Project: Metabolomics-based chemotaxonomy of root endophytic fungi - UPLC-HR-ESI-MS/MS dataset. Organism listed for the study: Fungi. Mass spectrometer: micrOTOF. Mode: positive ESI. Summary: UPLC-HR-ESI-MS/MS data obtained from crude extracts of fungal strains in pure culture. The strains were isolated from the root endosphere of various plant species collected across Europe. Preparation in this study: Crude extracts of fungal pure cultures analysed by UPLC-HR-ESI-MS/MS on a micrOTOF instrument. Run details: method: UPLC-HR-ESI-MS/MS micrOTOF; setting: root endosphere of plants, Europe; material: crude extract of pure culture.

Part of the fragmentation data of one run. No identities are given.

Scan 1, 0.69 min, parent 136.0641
#ProductMz;Height (%)
124.9915;100

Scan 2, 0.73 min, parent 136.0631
#ProductMz;Height (%)
123.6319;100
123.6390;67
123.6248;60

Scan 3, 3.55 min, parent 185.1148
#ProductMz;Height (%)
126.0089;100
115.0574;71
114.9417;52
134.0690;43
115.0098;41
136.9746;38

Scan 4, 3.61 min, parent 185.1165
#ProductMz;Height (%)
143.0921;100
128.0562;72
97.9258;58
97.9321;57
125.8593;38
97.9195;29
97.9384;25
97.9446;11

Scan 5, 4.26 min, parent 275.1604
#ProductMz;Height (%)
113.9700;100
158.0029;97
112.0861;94
177.0587;94
120.0496;87
109.0675;84
151.1180;73
102.0151;49
128.9922;42

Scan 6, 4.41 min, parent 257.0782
#ProductMz;Height (%)
100.0235;100
137.0638;84
100.0172;83
167.1036;81
101.9446;75
193.0826;70
100.0299;65
109.1139;63
122.9760;56
202.1080;53
173.1340;52
115.0098;51
129.0788;49
110.0647;35
100.0108;33
100.0362;28

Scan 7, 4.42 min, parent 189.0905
#ProductMz;Height (%)
116.0679;100
116.0748;94
116.0611;50
116.0816;40
116.0884;21
124.9489;17

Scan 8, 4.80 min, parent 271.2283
#ProductMz;Height (%)
148.0575;100
222.0815;93
151.0244;9
136.1211;7

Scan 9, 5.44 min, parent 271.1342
#ProductMz;Height (%)
123.1028;100
125.0270;98
119.0288;77
130.0475;76
128.9057;65
136.0915;59
155.0865;20

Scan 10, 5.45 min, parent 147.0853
#ProductMz;Height (%)
115.6441;100

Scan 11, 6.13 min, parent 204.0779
#ProductMz;Height (%)
194.9935;100
175.0782;98
95.0374;93
95.0436;92
112.9080;90
149.0561;79
190.9966;75
164.9839;67
95.0498;51
95.0313;49
106.9618;33
95.0560;26

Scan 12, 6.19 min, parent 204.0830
#ProductMz;Height (%)
155.0549;100
97.0041;85
146.0550;85
96.9978;80
159.0744;75
189.0530;75
147.0546;69
129.0788;68
105.0524;62
97.0103;48
96.9916;31

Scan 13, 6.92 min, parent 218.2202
#ProductMz;Height (%)
204.0720;100
115.9653;83
105.0134;73
175.0698;73
105.0719;70
110.9928;64
107.0867;59

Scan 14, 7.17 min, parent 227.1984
#ProductMz;Height (%)
116.9729;100
128.9490;96
143.0769;79
135.0710;78
107.9164;77
133.0267;64
130.0331;47

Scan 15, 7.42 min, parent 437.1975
#ProductMz;Height (%)
232.9830;100
353.2180;75
107.0801;73
312.9340;64
159.0985;60
133.0927;57
167.0626;49
243.1247;42
135.0783;41

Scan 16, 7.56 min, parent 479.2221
#ProductMz;Height (%)
97.0228;100
318.2028;95
97.0291;89
155.9975;83
209.0927;73
429.1382;58
111.0798;57
185.0314;56
97.0166;52
325.2543;51
299.1683;48
344.8883;48
317.1500;46
362.0579;41
97.0353;39
411.4828;39
249.1329;38

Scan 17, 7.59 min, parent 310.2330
#ProductMz;Height (%)
99.0793;100
95.0560;97
131.0853;94
95.0622;86
99.0856;83
131.0780;82
175.0951;81
97.0666;73
175.0867;71
97.0604;68
99.0730;56
95.0498;52
131.0926;52
133.1000;52
175.1035;51
175.0614;45
99.0920;42
133.0927;42
97.0729;40
175.0530;39
95.0684;38
131.0708;32
133.1073;32
175.0782;30
97.0541;27
175.0698;26
131.0999;22
99.0983;21
95.0746;19
175.1119;19
97.0791;17

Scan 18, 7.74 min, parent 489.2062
#ProductMz;Height (%)
241.0593;100
95.0684;91
182.0457;91
95.0746;78
327.1585;68
318.1122;66
329.1143;66
217.1122;61
244.2351;49
95.0622;48
175.9702;46
361.1038;44
307.1300;42
229.1310;40
95.0808;39
155.0865;34

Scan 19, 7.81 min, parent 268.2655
#ProductMz;Height (%)
211.0718;100
189.9885;59
138.0546;56
184.9277;49
154.9758;47
192.9061;44
181.0616;42

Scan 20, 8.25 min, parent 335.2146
#ProductMz;Height (%)
151.0322;100
185.1524;88
216.0466;81
220.0983;64
129.0788;58
333.1594;54
316.1668;25
142.9554;22

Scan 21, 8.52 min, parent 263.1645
#ProductMz;Height (%)
135.1226;100
98.9656;80
98.9719;80
163.0724;65
128.0562;55
119.0912;51
105.0654;49
182.0800;48
98.9782;45
98.9592;38
153.0526;38
131.0781;34
98.9845;20

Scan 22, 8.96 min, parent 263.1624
#ProductMz;Height (%)
123.0394;100
123.0464;91
146.0090;65
95.0498;64
95.0436;58
149.0716;51
123.0323;50
146.0013;47
132.9608;45
119.0496;44
123.0535;42
146.0167;41
95.0808;38
98.0201;38
98.0138;37
149.0639;36
95.0560;33
149.0794;33
119.0565;32
122.0691;32
151.0087;32
122.0621;31
132.9535;30
132.9681;30
151.0009;29
95.0746;28
119.0427;28
95.0870;27
95.0374;23
123.0605;21
146.0243;18
151.0166;18
122.0761;18
95.0684;17
98.0264;17
95.0622;16

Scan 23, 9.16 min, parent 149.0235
#ProductMz;Height (%)
140.7390;100
140.7466;75
140.7315;57
140.7541;32
117.5299;18

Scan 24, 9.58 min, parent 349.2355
#ProductMz;Height (%)
222.0341;100
222.0625;95
225.0062;86
223.9975;72
224.0260;71
251.1016;71
229.0349;49
223.0195;44
124.0701;37
205.0895;22

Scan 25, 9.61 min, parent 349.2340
#ProductMz;Height (%)
108.0880;100
104.0717;88
224.0355;81
173.0338;70
181.9172;64
301.0828;50
222.7729;30
122.9690;20

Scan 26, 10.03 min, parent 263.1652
#ProductMz;Height (%)
165.0492;100
137.0564;99
147.0777;96
232.0823;84
149.0484;83
161.0350;79
97.9698;75
121.0887;67
97.9635;65
119.0635;65
175.0782;64
133.0634;59
160.0452;55
97.9761;47
160.9786;33

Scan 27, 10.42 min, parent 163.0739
#ProductMz;Height (%)
151.0400;100
151.0478;100
104.1171;44

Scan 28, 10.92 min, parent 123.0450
#ProductMz;Height (%)
98.3410;100
98.3347;70
98.3473;66
98.3536;27
98.3284;18
98.3599;16

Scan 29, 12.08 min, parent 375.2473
#ProductMz;Height (%)
263.1899;100
111.0798;95
111.1066;95
161.0592;80
109.1006;71
281.1573;64
158.9783;59
145.0895;56
204.1809;52
275.1620;52
223.1428;49
357.2761;49
373.2246;35
159.1065;32

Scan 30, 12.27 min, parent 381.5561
#ProductMz;Height (%)
377.2230;100
341.3589;53
369.3574;45
226.1222;33

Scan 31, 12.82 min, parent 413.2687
#ProductMz;Height (%)
156.9667;100
241.0593;94
411.4055;93
107.9626;82
158.9944;75
171.0096;73
219.1007;61
272.9750;60
170.9930;57
197.0833;36
411.4828;36
411.3798;30
411.3540;27
393.2405;21

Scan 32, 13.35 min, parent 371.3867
#ProductMz;Height (%)
97.0541;100
97.0604;96
284.9828;87
268.9812;63
97.0479;49
97.0666;47
285.9807;33
97.0729;23
113.1173;21
283.0988;21
284.9077;21
97.0791;13
